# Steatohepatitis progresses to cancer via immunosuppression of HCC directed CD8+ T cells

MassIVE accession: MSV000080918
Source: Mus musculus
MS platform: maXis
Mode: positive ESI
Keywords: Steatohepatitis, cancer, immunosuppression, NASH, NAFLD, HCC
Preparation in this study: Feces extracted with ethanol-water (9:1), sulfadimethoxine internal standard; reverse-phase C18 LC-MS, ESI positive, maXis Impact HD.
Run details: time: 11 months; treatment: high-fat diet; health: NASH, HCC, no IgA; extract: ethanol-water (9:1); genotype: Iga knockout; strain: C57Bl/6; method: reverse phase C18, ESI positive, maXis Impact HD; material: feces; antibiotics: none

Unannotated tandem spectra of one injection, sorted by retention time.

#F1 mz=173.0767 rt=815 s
130.0642 | 152; 131.0634 | 196; 173.0782 | 1000

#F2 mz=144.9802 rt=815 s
121.9632 | 1000; 123.9619 | 162; 131.9588 | 219; 144.9809 | 956

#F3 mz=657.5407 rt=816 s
265.2498 | 22; 282.2758 | 33; 328.2633 | 25; 654.5240 | 81; 654.7891 | 25; 655.5276 | 520; 655.7108 | 25; 657.5431 | 1000

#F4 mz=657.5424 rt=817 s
95.0824 | 26; 102.0737 | 21; 140.9929 | 19; 174.0423 | 20; 175.0564 | 19; 215.1409 | 23; 223.1352 | 17; 239.0992 | 23; 264.2682 | 33; 282.2804 | 30; 291.2737 | 19; 329.2806 | 17; 346.2547 | 27; 348.2566 | 17; 417.3621 | 18; 460.2704 | 17; 476.9076 | 33; 509.5643 | 21; 544.4753 | 17; 574.5383 | 20; 575.3774 | 17; 598.5569 | 17; 619.5226 | 21; 621.5969 | 25; 638.5875 | 17; 654.3982 | 17; 654.5090 | 141; 654.5707 | 41; 655.3905 | 21; 655.5301 | 415; 657.5406 | 1000

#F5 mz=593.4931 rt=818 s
124.1100 | 13; 149.1295 | 10; 179.1772 | 13; 189.1673 | 11; 205.2018 | 11; 223.1669 | 17; 263.2386 | 23; 264.2732 | 18; 281.2470 | 12; 310.2882 | 16; 310.3075 | 19; 312.3243 | 10; 328.2762 | 11; 329.3301 | 13; 334.2449 | 11; 361.3989 | 11; 415.3595 | 12; 481.3468 | 14; 502.3941 | 12; 503.3994 | 12; 527.4850 | 27; 528.4987 | 15; 545.5106 | 14; 547.3726 | 13; 548.4884 | 11; 565.7056 | 12; 573.4378 | 11; 573.5231 | 83; 574.5069 | 16; 574.5534 | 23; 590.3915 | 13; 590.4590 | 16; 590.5226 | 24; 590.5626 | 32; 591.5779 | 12; 593.4883 | 1000

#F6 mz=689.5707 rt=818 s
101.0950 | 44; 194.1126 | 34; 220.0522 | 37; 223.1237 | 123; 247.2116 | 35; 256.1751 | 75; 263.1557 | 75; 279.2675 | 44; 286.1880 | 54; 300.2040 | 35; 307.2669 | 59; 315.2823 | 32; 327.2796 | 45; 374.2341 | 31; 451.2778 | 27; 471.3829 | 39; 476.3855 | 27; 489.4235 | 28; 615.5267 | 52; 616.5619 | 28; 622.5326 | 34; 631.4800 | 35; 632.5017 | 27; 633.5069 | 30; 641.5558 | 30; 643.3974 | 27; 643.5731 | 34; 685.2848 | 35; 685.5638 | 27; 686.1257 | 34; 686.4230 | 47; 686.5638 | 199; 687.4359 | 80; 687.5549 | 284; 689.5696 | 1000

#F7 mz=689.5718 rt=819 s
102.0667 | 41; 119.0746 | 42; 223.1301 | 59; 243.1994 | 31; 275.2751 | 47; 279.2286 | 31; 281.1497 | 35; 291.8213 | 34; 326.3014 | 30; 330.3153 | 34; 336.1554 | 32; 342.2214 | 28; 367.2078 | 28; 368.2497 | 40; 379.2657 | 41; 380.2982 | 40; 423.4821 | 38; 433.4102 | 40; 462.3938 | 30; 489.4242 | 34; 490.4553 | 27; 525.4374 | 38; 527.5178 | 35; 589.5425 | 28; 642.4262 | 41; 647.4554 | 32; 655.8582 | 49; 661.5066 | 61; 669.6615 | 28; 685.5814 | 31; 686.5355 | 165; 686.5836 | 104; 687.3807 | 28; 687.5432 | 302; 687.6442 | 31; 689.5681 | 1000

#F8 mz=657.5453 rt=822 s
83.0726 | 26; 121.1025 | 19; 137.0926 | 20; 140.9599 | 21; 185.1161 | 19; 195.1470 | 23; 252.2635 | 18; 264.2667 | 48; 265.2528 | 23; 266.2361 | 19; 268.7654 | 21; 279.2651 | 18; 282.2780 | 49; 283.2153 | 23; 317.1973 | 18; 319.3054 | 24; 340.3636 | 27; 350.1405 | 28; 391.1133 | 18; 498.3832 | 18; 523.4477 | 18; 545.4687 | 23; 573.5251 | 25; 607.4904 | 32; 620.6003 | 27; 622.6035 | 21; 624.8171 | 21; 638.6123 | 135; 639.6099 | 48; 642.8994 | 22; 654.5120 | 48; 654.5726 | 32; 654.6589 | 25; 655.4387 | 56; 655.5245 | 425; 657.5417 | 1000

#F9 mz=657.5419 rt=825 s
101.0960 | 25; 106.0651 | 28; 123.1136 | 24; 135.1183 | 20; 166.0906 | 21; 175.1103 | 26; 181.0486 | 20; 215.1542 | 35; 247.2392 | 20; 249.1806 | 20; 252.2686 | 25; 264.2701 | 81; 266.2546 | 23; 282.2789 | 82; 300.2853 | 29; 347.2613 | 75; 377.2431 | 22; 403.2399 | 23; 405.3312 | 33; 424.0457 | 34; 489.3997 | 31; 561.4022 | 22; 573.5211 | 31; 589.5219 | 29; 595.4575 | 33; 602.5852 | 50; 621.6028 | 71; 638.6084 | 115; 639.6140 | 47; 642.6376 | 25; 653.5187 | 24; 654.4600 | 51; 654.5245 | 131; 655.5229 | 381; 655.6140 | 23; 657.5492 | 1000

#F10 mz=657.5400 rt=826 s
81.0317 | 36; 145.0667 | 25; 149.1332 | 26; 157.1151 | 22; 191.1401 | 26; 211.0960 | 24; 252.2444 | 31; 263.2369 | 25; 265.2221 | 32; 282.2791 | 105; 283.2429 | 24; 291.1205 | 26; 300.2851 | 77; 371.3589 | 24; 398.3591 | 22; 441.3712 | 22; 455.2525 | 24; 479.3116 | 32; 586.4302 | 33; 615.5333 | 24; 619.4752 | 26; 621.5596 | 22; 623.6033 | 24; 636.6030 | 33; 638.4049 | 36; 638.6165 | 88; 639.6116 | 37; 640.6038 | 72; 641.6383 | 36; 650.4539 | 24; 650.9021 | 22; 654.5159 | 172; 654.6227 | 22; 655.3444 | 31; 655.5255 | 486; 657.5446 | 1000

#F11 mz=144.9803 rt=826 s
121.9642 | 1000; 123.9626 | 87; 131.9585 | 103; 144.9795 | 445

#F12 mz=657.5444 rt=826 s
133.0861 | 34; 165.1690 | 52; 174.0579 | 33; 231.1720 | 29; 237.2616 | 31; 247.1680 | 29; 255.1271 | 27; 264.2723 | 28; 272.2700 | 30; 282.2774 | 101; 300.2823 | 46; 300.3013 | 37; 306.2182 | 33; 319.3112 | 28; 329.2925 | 35; 348.2659 | 43; 399.3622 | 42; 476.3614 | 41; 557.4539 | 30; 577.2833 | 37; 587.4371 | 35; 589.4536 | 36; 619.5656 | 28; 620.6045 | 34; 621.6108 | 63; 638.6104 | 75; 639.6111 | 37; 650.9609 | 45; 653.5225 | 63; 653.9332 | 30; 654.4471 | 29; 654.5118 | 90; 655.1254 | 28; 655.4744 | 108; 655.5273 | 535; 657.5404 | 1000

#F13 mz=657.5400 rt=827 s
191.1305 | 25; 217.1514 | 25; 233.1484 | 25; 248.2478 | 29; 252.2684 | 25; 264.2714 | 35; 265.2438 | 31; 282.2765 | 137; 283.2785 | 43; 289.1742 | 31; 321.2662 | 25; 357.3313 | 27; 398.3526 | 30; 408.2619 | 32; 418.2977 | 29; 430.8379 | 27; 545.3724 | 25; 563.0712 | 36; 586.4355 | 30; 593.5225 | 34; 620.5788 | 28; 629.8071 | 32; 638.6103 | 116; 653.5389 | 44; 654.5043 | 133; 654.6532 | 42; 654.7120 | 27; 654.9233 | 25; 655.5256 | 620; 657.5399 | 1000

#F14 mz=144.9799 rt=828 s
121.9638 | 1000; 123.9608 | 258; 131.9588 | 265; 133.9558 | 70; 144.9798 | 867

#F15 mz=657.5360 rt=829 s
275.2328 | 41; 282.2791 | 197; 320.2058 | 38; 348.2560 | 44; 400.2631 | 63; 461.2466 | 38; 554.3694 | 45; 613.4335 | 38; 638.6119 | 109; 654.4693 | 52; 654.5186 | 93; 655.5278 | 943; 657.5449 | 1000

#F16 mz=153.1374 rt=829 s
111.0702 | 38; 153.1383 | 1000

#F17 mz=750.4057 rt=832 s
184.0713 | 107; 693.3455 | 86; 695.3500 | 45; 709.3789 | 1000; 710.3860 | 442; 711.3788 | 429; 712.3839 | 155

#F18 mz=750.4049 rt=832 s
184.0721 | 71; 693.3481 | 91; 695.3476 | 51; 709.3792 | 1000; 710.3821 | 548; 711.3773 | 386; 712.3809 | 181; 750.4131 | 59

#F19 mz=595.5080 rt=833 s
83.0813 | 70; 109.1006 | 42; 133.0950 | 42; 137.1199 | 42; 171.0969 | 35; 206.1640 | 30; 215.1219 | 28; 215.1730 | 40; 241.1773 | 27; 243.2033 | 33; 266.2134 | 48; 266.2913 | 45; 278.2893 | 37; 282.2773 | 71; 292.2983 | 37; 300.2969 | 56; 310.3049 | 146; 310.3556 | 40; 312.3237 | 45; 328.3231 | 156; 329.3240 | 33; 420.3862 | 40; 489.4875 | 43; 529.4955 | 45; 537.4072 | 33; 569.4413 | 33; 574.4352 | 40; 574.5429 | 96; 575.5270 | 73; 576.2839 | 33; 576.5627 | 30; 593.3074 | 30; 593.4140 | 50; 593.4850 | 359; 593.6114 | 40; 595.5022 | 1000

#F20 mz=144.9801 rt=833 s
121.9638 | 1000; 123.9603 | 89; 131.9605 | 112; 133.9584 | 53; 144.9803 | 579

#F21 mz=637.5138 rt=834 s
79.0487 | 15; 85.0483 | 16; 89.0555 | 16; 163.1024 | 21; 179.1315 | 22; 180.1129 | 24; 195.0562 | 29; 201.1491 | 22; 211.2084 | 24; 228.0640 | 17; 231.2080 | 19; 241.1173 | 35; 259.1727 | 16; 298.2821 | 19; 310.3056 | 20; 330.2049 | 17; 330.2517 | 368; 331.2527 | 103; 332.2602 | 31; 359.2865 | 23; 410.2596 | 26; 422.3671 | 15; 547.3934 | 23; 574.5181 | 24; 582.8847 | 16; 589.5159 | 39; 590.4999 | 16; 605.6818 | 18; 616.5701 | 26; 634.3823 | 22; 634.4348 | 127; 635.4426 | 101; 635.5022 | 166; 635.6224 | 16; 635.9877 | 16; 637.5148 | 1000

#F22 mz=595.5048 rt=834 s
167.1777 | 39; 175.1000 | 44; 227.1766 | 56; 237.1888 | 46; 247.2194 | 47; 253.1130 | 47; 277.2502 | 25; 310.3122 | 32; 311.3077 | 46; 312.3117 | 44; 321.1419 | 39; 326.2978 | 42; 328.3254 | 58; 340.3285 | 25; 394.3718 | 42; 404.2488 | 23; 406.3354 | 30; 430.2516 | 25; 447.4127 | 32; 463.3086 | 28; 470.4014 | 25; 493.4648 | 26; 503.4869 | 33; 527.4865 | 39; 529.4949 | 53; 530.5010 | 47; 539.5303 | 33; 574.4468 | 39; 574.5183 | 162; 575.5359 | 37; 575.5699 | 53; 587.3080 | 26; 592.4939 | 65; 593.4178 | 42; 593.4910 | 485; 595.5046 | 1000

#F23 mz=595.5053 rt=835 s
132.0886 | 17; 144.9854 | 36; 276.1646 | 21; 280.3114 | 29; 293.3002 | 24; 300.2916 | 20; 310.3100 | 58; 311.2881 | 19; 328.3194 | 78; 357.2016 | 15; 378.3028 | 33; 384.3304 | 31; 414.9338 | 21; 424.3776 | 38; 434.2959 | 26; 529.5197 | 23; 530.4727 | 26; 546.4250 | 21; 557.5558 | 36; 574.5269 | 70; 575.5174 | 20; 576.4996 | 22; 579.5892 | 20; 580.5524 | 21; 592.4069 | 33; 592.5349 | 14; 593.4274 | 48; 593.4885 | 224; 593.5901 | 13; 593.7031 | 22; 595.5042 | 1000

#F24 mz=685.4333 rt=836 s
108.0882 | 47; 155.0036 | 21; 220.0310 | 28; 252.2762 | 26; 264.2663 | 92; 265.2546 | 67; 279.2803 | 55; 282.2381 | 34; 282.2747 | 100; 283.2862 | 26; 307.2619 | 43; 351.1295 | 33; 378.2736 | 38; 382.2680 | 25; 399.3610 | 23; 570.3502 | 23; 628.6114 | 23; 629.6179 | 26; 630.5674 | 25; 664.6199 | 124; 665.0610 | 23; 665.5340 | 31; 666.6434 | 46; 674.7301 | 28; 680.2335 | 26; 681.5302 | 47; 682.2208 | 32; 682.6248 | 137; 683.4806 | 55; 683.5576 | 197; 685.4319 | 1000

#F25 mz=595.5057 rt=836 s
80.9471 | 21; 95.0840 | 52; 123.1118 | 38; 146.0993 | 21; 178.1660 | 32; 184.0185 | 26; 232.2200 | 19; 236.1593 | 25; 263.9855 | 40; 282.2740 | 18; 284.2993 | 18; 289.1642 | 23; 300.2913 | 22; 310.2967 | 48; 310.3220 | 29; 312.2927 | 26; 327.3427 | 21; 328.2986 | 43; 328.3317 | 26; 328.9170 | 24; 340.3215 | 25; 349.3063 | 20; 416.9778 | 34; 430.4027 | 20; 432.7911 | 26; 529.4650 | 19; 531.4996 | 21; 554.0580 | 28; 574.5281 | 63; 575.5173 | 19; 576.5482 | 33; 592.0748 | 19; 592.4973 | 19; 593.3702 | 31; 593.4905 | 190; 595.5042 | 1000

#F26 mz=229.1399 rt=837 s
119.9659 | 76; 142.9865 | 37; 147.0892 | 73; 163.9644 | 51; 181.9740 | 65; 211.1208 | 71; 229.1412 | 1000

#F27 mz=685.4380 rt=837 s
80.9356 | 19; 160.9843 | 22; 166.1292 | 29; 188.9999 | 24; 203.1224 | 23; 252.2632 | 24; 253.1172 | 27; 255.1548 | 20; 264.2673 | 49; 265.2738 | 26; 266.2601 | 21; 270.2764 | 20; 282.2826 | 111; 283.2815 | 41; 300.2869 | 33; 415.7207 | 24; 547.5281 | 18; 612.4155 | 21; 619.4875 | 22; 653.5535 | 21; 664.6137 | 47; 665.6354 | 73; 675.3087 | 26; 681.5361 | 29; 682.3950 | 17; 682.4650 | 22; 682.5607 | 35; 682.6381 | 97; 683.3784 | 27; 683.5622 | 215; 683.6466 | 33; 685.4349 | 1000

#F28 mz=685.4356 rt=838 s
110.1053 | 17; 135.1192 | 15; 152.1145 | 29; 192.1927 | 35; 193.1931 | 30; 252.2656 | 26; 264.2611 | 27; 282.2912 | 26; 286.2146 | 19; 308.2675 | 17; 310.3213 | 21; 318.2856 | 22; 356.2440 | 18; 381.2589 | 20; 458.8037 | 22; 496.2703 | 15; 512.7609 | 27; 629.6003 | 19; 647.0845 | 27; 664.6151 | 27; 665.6248 | 28; 676.8195 | 16; 681.5278 | 18; 682.5510 | 40; 682.6324 | 133; 683.4307 | 18; 683.4802 | 36; 683.5520 | 246; 683.6269 | 44; 683.6760 | 19; 685.4343 | 1000

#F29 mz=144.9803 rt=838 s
121.9641 | 1000; 123.9618 | 144; 131.9594 | 299; 133.9605 | 41; 144.9804 | 762

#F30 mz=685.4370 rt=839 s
81.0666 | 27; 194.1314 | 25; 251.1618 | 29; 277.2106 | 28; 282.2798 | 37; 292.1930 | 17; 300.2878 | 42; 306.0376 | 27; 308.2885 | 25; 345.1656 | 23; 347.2494 | 17; 358.2285 | 21; 370.2124 | 22; 439.4157 | 26; 504.5577 | 19; 533.9951 | 32; 588.9200 | 20; 609.8389 | 17; 612.9028 | 30; 615.5413 | 21; 646.6234 | 17; 647.5380 | 36; 647.6154 | 17; 664.6211 | 19; 669.5610 | 27; 681.4313 | 26; 681.5097 | 18; 682.5380 | 43; 682.6159 | 65; 683.3204 | 26; 683.5621 | 224; 683.6274 | 50; 685.4327 | 1000

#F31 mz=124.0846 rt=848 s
107.0583 | 9; 124.0847 | 1000

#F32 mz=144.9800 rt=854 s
121.9636 | 1000; 123.9618 | 112; 131.9595 | 180; 144.9795 | 855

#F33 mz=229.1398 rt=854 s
90.9702 | 53; 119.9747 | 68; 142.9832 | 48; 145.9454 | 41; 145.9539 | 58; 148.8444 | 36; 149.0665 | 101; 163.9634 | 60; 181.9505 | 48; 186.9793 | 36; 210.9766 | 48; 229.1422 | 1000

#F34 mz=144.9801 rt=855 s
121.9638 | 1000; 123.9613 | 107; 131.9592 | 180; 144.9795 | 627

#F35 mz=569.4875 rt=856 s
81.0661 | 34; 89.0569 | 37; 109.0968 | 53; 112.1181 | 33; 135.1139 | 50; 142.0630 | 31; 187.0320 | 30; 191.1666 | 33; 241.1355 | 39; 263.2425 | 58; 264.2679 | 47; 270.2762 | 30; 282.2778 | 136; 283.2811 | 65; 300.2889 | 144; 301.2955 | 43; 310.3075 | 50; 311.3065 | 30; 312.3216 | 46; 319.3353 | 34; 328.3206 | 52; 329.3293 | 87; 401.3853 | 34; 453.2832 | 37; 502.5507 | 37; 503.4770 | 34; 504.4897 | 52; 526.3799 | 34; 531.5096 | 46; 532.5328 | 34; 566.4308 | 41; 566.5278 | 33; 567.2594 | 36; 567.4741 | 59; 567.5750 | 56; 569.4867 | 1000

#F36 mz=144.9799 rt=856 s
121.9634 | 1000; 123.9622 | 168; 131.9600 | 171; 144.9792 | 604

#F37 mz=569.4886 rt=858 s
81.0650 | 34; 83.0781 | 52; 89.0535 | 54; 139.1075 | 46; 226.2581 | 84; 244.1227 | 46; 254.2804 | 77; 264.2735 | 52; 272.2833 | 50; 282.2721 | 140; 298.3161 | 61; 299.3104 | 56; 300.0150 | 33; 300.2436 | 73; 300.2863 | 36; 306.2402 | 33; 310.3087 | 44; 328.3235 | 63; 329.3230 | 77; 333.3261 | 56; 382.3359 | 46; 439.3920 | 33; 501.4472 | 42; 503.4933 | 56; 526.9839 | 46; 527.3899 | 40; 527.4711 | 80; 529.4390 | 50; 550.5270 | 65; 555.4523 | 79; 566.4482 | 67; 566.6812 | 52; 567.3572 | 34; 567.4794 | 67; 567.5372 | 96; 569.4854 | 1000

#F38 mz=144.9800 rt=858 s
121.9638 | 1000; 123.9607 | 107; 131.9585 | 208; 144.9797 | 662

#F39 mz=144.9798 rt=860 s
121.9629 | 1000; 123.9615 | 89; 131.9593 | 230; 133.9556 | 49; 144.9795 | 608

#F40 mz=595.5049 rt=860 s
121.0961 | 25; 126.1308 | 14; 163.1359 | 14; 229.1607 | 13; 252.2662 | 15; 264.2343 | 16; 264.2681 | 295; 265.2679 | 74; 282.2181 | 15; 282.2767 | 53; 292.2744 | 22; 328.3188 | 20; 557.1363 | 20; 558.5685 | 49; 559.5801 | 16; 575.5424 | 31; 576.4995 | 20; 576.5659 | 330; 576.7864 | 17; 577.5721 | 148; 578.5790 | 29; 592.5718 | 15; 593.4164 | 13; 593.4995 | 53; 595.5023 | 1000
